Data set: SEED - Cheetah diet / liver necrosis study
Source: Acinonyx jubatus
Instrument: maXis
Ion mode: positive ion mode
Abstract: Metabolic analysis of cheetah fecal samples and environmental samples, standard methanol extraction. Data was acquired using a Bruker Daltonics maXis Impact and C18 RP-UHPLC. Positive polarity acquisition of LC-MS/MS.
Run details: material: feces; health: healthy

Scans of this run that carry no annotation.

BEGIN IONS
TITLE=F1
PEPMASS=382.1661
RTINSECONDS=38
84.9591 8
100.0753 2
138.0229 3
156.0340 9
174.0429 8
184.0286 100
185.0320 7
192.0548 2
202.0040 3
202.0389 98
203.0422 7
204.0372 2
220.0498 26
274.1562 2
283.0971 15
301.1020 3
END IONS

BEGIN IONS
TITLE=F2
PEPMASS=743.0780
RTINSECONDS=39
122.0578 14
644.0090 100
645.0117 15
705.9659 4
END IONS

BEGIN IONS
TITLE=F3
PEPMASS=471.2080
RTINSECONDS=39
129.1027 3
132.0651 6
161.0738 3
195.0760 62
196.0826 8
223.0723 100
224.0767 17
225.0792 3
232.1430 4
237.1292 3
294.1433 9
322.1404 11
323.1444 3
END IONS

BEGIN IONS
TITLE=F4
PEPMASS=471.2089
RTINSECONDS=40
86.0609 4
122.0614 3
132.0667 22
133.0730 4
167.0800 5
177.0686 3
195.0763 60
196.0796 7
223.0720 100
224.0760 12
225.0838 3
232.1457 3
252.1378 2
259.1101 2
276.1335 2
294.1466 11
322.1428 7
END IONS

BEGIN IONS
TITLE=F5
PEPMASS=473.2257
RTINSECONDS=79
116.0738 6
195.0769 59
196.0809 5
215.1417 3
223.0716 100
224.0743 16
232.1401 4
294.1429 8
322.1387 4
END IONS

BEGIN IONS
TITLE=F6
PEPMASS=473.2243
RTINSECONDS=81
116.0688 3
122.0618 3
161.0717 3
179.0825 3
195.0765 58
196.0780 6
213.0878 6
223.0715 100
224.0751 12
232.1471 2
294.1452 10
322.1379 7
323.1421 2
END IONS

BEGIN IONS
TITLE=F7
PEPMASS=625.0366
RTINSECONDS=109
393.9724 2
455.9874 2
475.9949 3
477.9909 4
540.0069 11
558.0162 3
622.0288 100
623.0322 17
END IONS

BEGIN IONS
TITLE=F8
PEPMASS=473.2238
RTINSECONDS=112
70.0651 3
116.0707 15
133.0786 4
179.0775 3
195.0763 51
196.0778 5
213.0869 6
223.0717 100
224.0733 11
232.1443 8
241.0850 3
294.1458 6
322.1413 4
END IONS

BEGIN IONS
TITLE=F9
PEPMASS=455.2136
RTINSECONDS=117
116.0713 11
122.0615 4
133.0758 2
161.0724 3
166.0491 3
167.0823 5
195.0771 87
196.0785 6
213.0844 4
223.0716 100
224.0753 13
225.0740 2
232.1436 3
294.1441 6
322.1392 8
END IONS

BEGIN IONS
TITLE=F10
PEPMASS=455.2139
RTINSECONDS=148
70.0655 4
86.0964 2
116.0709 13
117.0751 3
136.0739 3
161.0720 4
166.0486 4
184.0606 5
195.0765 53
195.1499 3
196.0786 6
223.0714 100
224.0743 15
230.1127 3
232.1445 5
241.0849 3
294.1461 11
295.1491 2
322.1410 9
END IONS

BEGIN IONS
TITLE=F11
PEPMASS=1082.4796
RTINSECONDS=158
136.0768 4
138.0537 3
233.1315 5
261.1245 7
374.1749 3
558.2805 5
690.3185 6
787.3796 4
819.3895 5
822.3736 9
823.3642 4
860.3935 3
919.4374 3
950.4407 13
951.4387 8
952.4455 3
1078.4730 3
1082.4808 100
END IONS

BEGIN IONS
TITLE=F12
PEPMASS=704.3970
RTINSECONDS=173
116.0721 4
129.0654 3
129.1034 10
133.0520 3
143.1195 4
147.0807 8
172.0718 4
173.0944 7
177.0565 7
178.0589 4
199.0748 3
215.1407 5
230.1136 5
248.1329 3
260.0912 4
345.1937 21
346.2048 3
373.1863 46
374.1912 14
375.1883 3
426.2514 3
444.2603 78
445.2654 18
446.2702 8
472.2560 100
473.2611 32
474.2604 5
490.2695 10
491.2645 4
543.3229 9
571.3264 44
572.3260 11
587.3120 4
589.3400 17
590.3364 8
602.0175 4
END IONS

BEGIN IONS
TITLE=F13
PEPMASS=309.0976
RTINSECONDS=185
72.0819 3
86.0964 4
117.0346 11
120.0822 5
132.0800 3
134.0378 3
145.0293 73
146.0334 6
149.0411 3
149.0626 5
177.0545 100
178.0589 7
263.1229 3
271.0518 4
END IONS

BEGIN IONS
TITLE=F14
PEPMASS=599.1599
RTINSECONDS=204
86.0977 3
115.0862 3
116.0716 3
129.1016 3
155.0815 4
167.0706 17
169.1341 2
173.0914 4
177.0518 2
181.0499 100
182.0533 6
183.0608 2
183.1492 2
189.0869 3
209.0814 19
END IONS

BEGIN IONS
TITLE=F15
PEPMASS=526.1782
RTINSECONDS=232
110.0690 4
157.0980 3
180.1072 4
181.0520 3
232.9676 3
255.1197 3
356.9650 4
360.9953 4
369.1734 4
385.0216 3
387.1877 14
405.1974 16
423.2041 6
436.9607 4
442.9967 5
467.1413 5
485.1522 53
486.1576 17
487.1461 4
503.1630 100
504.1051 4
504.1643 18
505.1612 11
506.1602 3
521.1738 3
END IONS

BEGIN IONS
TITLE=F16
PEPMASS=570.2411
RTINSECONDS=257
86.0966 3
126.0227 3
147.1171 4
239.1015 4
293.0338 3
303.1725 4
347.1834 4
471.3141 4
534.2169 3
552.2311 12
553.2192 4
567.3345 5
568.2270 4
568.3578 6
570.2394 100
END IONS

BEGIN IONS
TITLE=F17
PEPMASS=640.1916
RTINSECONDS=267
148.0036 3
271.0598 5
272.0677 2
301.1502 2
418.2130 3
419.2242 2
464.2851 6
502.2293 6
503.2033 3
504.2394 2
505.2801 5
520.2359 6
521.2462 8
522.2477 3
524.2390 3
526.2603 29
527.2628 15
538.2567 11
539.2571 4
540.2446 6
541.2533 2
544.2645 6
622.1814 4
637.3215 2
640.1899 100
END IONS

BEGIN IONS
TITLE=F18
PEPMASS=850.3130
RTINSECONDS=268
126.0232 3
271.0612 21
272.0654 4
309.0066 3
339.2673 6
345.0306 4
363.0419 4
464.2839 100
465.2858 34
466.2857 9
482.2929 9
500.3044 3
579.0599 9
580.0643 3
597.0693 6
END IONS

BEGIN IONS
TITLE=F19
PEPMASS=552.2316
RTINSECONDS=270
147.1166 6
148.0083 6
180.1022 7
184.0694 7
210.1354 5
417.2340 6
427.2184 7
432.2779 10
445.2275 10
549.3402 18
549.4111 6
550.3915 6
552.2316 100
END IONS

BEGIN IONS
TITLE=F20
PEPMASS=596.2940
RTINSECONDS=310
148.0042 2
523.2943 2
534.2260 3
544.3047 2
549.3264 1
556.2662 2
558.0106 2
573.2940 2
578.2792 10
579.2877 2
594.2806 10
596.2931 100
END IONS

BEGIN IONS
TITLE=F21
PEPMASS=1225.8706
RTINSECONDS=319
355.2643 56
356.2675 15
373.2748 100
374.2782 26
375.2807 4
391.2854 7
781.5612 2
799.5722 7
800.5766 4
817.5817 25
818.5859 13
819.5886 3
END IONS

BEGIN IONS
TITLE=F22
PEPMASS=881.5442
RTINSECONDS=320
337.2520 5
339.2698 5
355.2635 100
356.2668 28
357.2795 49
358.2832 15
373.2742 66
374.2777 16
375.2839 4
391.2828 3
783.5715 2
END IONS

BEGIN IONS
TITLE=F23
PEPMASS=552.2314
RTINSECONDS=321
95.0853 3
121.1005 3
133.0996 5
135.1167 4
147.1183 5
215.1831 5
301.1490 4
337.1676 6
357.2805 26
358.2835 4
395.2271 75
396.2306 17
397.2248 4
413.1657 3
413.2381 95
414.2455 20
415.2409 5
429.1284 4
431.2499 48
432.2425 6
447.2402 4
449.2686 6
450.2625 6
493.1942 90
494.1986 24
495.1909 8
505.2859 5
511.2034 100
512.2050 37
513.2012 10
523.2974 4
529.2145 85
530.2205 32
531.2131 8
547.2240 25
548.2241 5
END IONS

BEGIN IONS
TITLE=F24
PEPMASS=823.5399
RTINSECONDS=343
357.2756 3
373.2694 2
395.2265 4
413.2359 6
414.2401 3
415.2776 2
417.2392 2
429.2562 16
430.2602 10
431.2471 18
432.2466 5
435.2467 9
437.2650 3
447.2419 6
448.2375 2
449.2589 14
450.2583 2
465.2528 6
466.2602 4
467.2682 8
468.2760 3
469.2713 2
624.3774 2
625.3763 3
625.8824 2
626.3853 3
626.8880 2
627.3828 2
787.5206 2
791.5317 2
805.5288 14
806.5358 9
807.5327 3
808.5316 2
821.5233 44
823.5413 100
END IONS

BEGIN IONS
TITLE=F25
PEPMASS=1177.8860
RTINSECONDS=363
339.2692 13
340.2729 3
357.2800 100
358.2832 52
359.2862 7
375.2902 36
376.2936 10
393.3005 4
767.5826 6
768.5859 3
785.5931 28
786.5966 17
787.5999 5
END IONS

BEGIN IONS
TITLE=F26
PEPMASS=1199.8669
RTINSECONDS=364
413.2674 2
415.2831 100
416.2866 26
417.2893 4
433.2933 13
434.2974 3
807.5746 18
808.5779 10
809.5811 3
END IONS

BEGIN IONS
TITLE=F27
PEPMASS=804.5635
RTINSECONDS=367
355.2647 3
357.2794 11
358.2831 3
410.2592 3
410.7598 2
411.2637 2
413.2669 100
414.2703 26
415.2817 30
416.2858 6
433.2931 4
END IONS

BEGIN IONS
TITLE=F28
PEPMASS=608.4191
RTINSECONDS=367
135.1187 5
161.1331 4
163.1483 4
195.1373 4
221.1543 5
247.1691 4
337.2554 11
339.2693 4
355.2625 24
356.2700 4
357.2798 100
358.2835 24
359.2845 5
373.2749 5
392.2447 5
392.7488 4
401.2532 17
401.7525 7
402.2606 10
402.7602 5
410.2589 40
410.7596 25
411.2614 17
411.7667 9
412.2673 4
429.2325 53
430.2344 13
431.2449 15
432.2531 4
447.2426 75
448.2471 15
449.2588 14
450.2629 6
465.2575 15
466.2552 4
467.2716 7
END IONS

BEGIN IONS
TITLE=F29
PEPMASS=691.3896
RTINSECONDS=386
462.2634 5
534.3323 3
619.3355 17
691.3888 100
END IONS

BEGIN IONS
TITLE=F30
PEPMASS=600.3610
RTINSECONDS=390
559.3309 28
560.3358 10
577.3415 100
578.3442 25
579.3497 6
581.3298 3
595.3525 32
596.3550 13
597.3546 3
END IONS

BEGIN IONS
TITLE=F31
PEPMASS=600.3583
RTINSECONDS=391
498.3634 3
541.3417 2
559.1786 2
559.3305 24
560.3329 10
577.3416 100
578.3434 39
579.3400 5
595.3527 36
596.3540 12
597.3438 3
598.3604 3
END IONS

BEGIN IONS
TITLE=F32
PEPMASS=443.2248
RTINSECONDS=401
402.1979 63
403.2039 18
420.2100 100
421.2165 18
422.2083 11
424.2097 5
438.2301 9
END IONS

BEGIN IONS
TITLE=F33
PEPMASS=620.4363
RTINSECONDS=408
125.9917 3
267.9407 2
269.9376 3
287.9500 3
289.9438 6
290.0090 3
290.9293 3
291.9388 4
292.9241 2
309.9505 2
311.9464 3
329.9594 3
331.9543 8
333.9513 3
349.9666 3
351.9616 7
352.9504 2
353.9545 4
371.9724 2
373.9659 2
393.9716 21
395.9659 3
411.9763 2
413.9770 10
414.9635 2
415.9755 13
416.9607 2
455.9870 16
457.9822 5
475.9939 17
477.9904 37
478.9844 3
540.0072 100
541.0090 11
558.0184 29
559.0198 3
END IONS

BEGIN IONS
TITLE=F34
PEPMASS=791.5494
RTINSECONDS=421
397.2391 7
415.2523 56
416.2586 17
417.2689 5
433.2638 62
434.2654 17
435.2598 4
451.2739 100
452.2777 35
453.2831 4
470.2748 4
791.5516 63
END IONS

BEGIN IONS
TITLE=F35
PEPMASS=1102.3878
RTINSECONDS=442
441.3728 4
481.3643 40
482.3699 15
643.9463 5
644.0139 100
645.0207 10
649.2213 3
708.0393 4
END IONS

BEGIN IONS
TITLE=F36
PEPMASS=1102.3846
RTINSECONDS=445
481.3658 29
482.3657 12
483.3841 3
644.0103 100
645.0095 16
END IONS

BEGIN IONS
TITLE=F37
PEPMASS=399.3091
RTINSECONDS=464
117.9583 10
311.2963 100
312.2964 14
399.3072 40
END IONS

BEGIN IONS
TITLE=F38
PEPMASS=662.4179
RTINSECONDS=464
150.0531 2
222.1118 8
223.1185 1
263.1373 6
277.1502 1
335.1996 3
349.2110 2
363.1899 2
364.1910 1
377.2052 3
430.2603 2
435.2481 3
449.2586 2
462.2564 10
463.2599 2
476.2742 15
477.2765 5
478.2777 1
534.3232 3
543.3586 2
548.3320 6
549.3354 2
589.3575 49
590.3630 12
591.3566 2
605.3529 3
633.4120 2
662.4183 100
END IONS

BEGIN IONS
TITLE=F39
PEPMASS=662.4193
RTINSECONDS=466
222.1091 4
311.3013 5
349.2154 7
430.2736 3
435.2523 5
462.2604 8
463.2616 3
476.2735 28
477.2777 6
491.3148 3
513.2947 3
534.3211 6
548.3259 5
549.2960 3
549.3328 5
589.3583 67
590.3599 16
591.3652 5
592.3685 3
662.4166 100
END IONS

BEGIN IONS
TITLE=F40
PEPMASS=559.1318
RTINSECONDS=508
207.0320 1
223.0645 5
224.0622 2
225.0585 5
226.0441 2
227.0469 2
266.9976 1
281.0471 2
285.0094 2
287.0043 1
299.0646 4
300.0659 3
301.0635 2
302.0606 2
355.0724 2
356.0719 3
357.0666 10
358.0673 4
359.0726 2
361.0248 1
373.0936 2
559.1316 100
END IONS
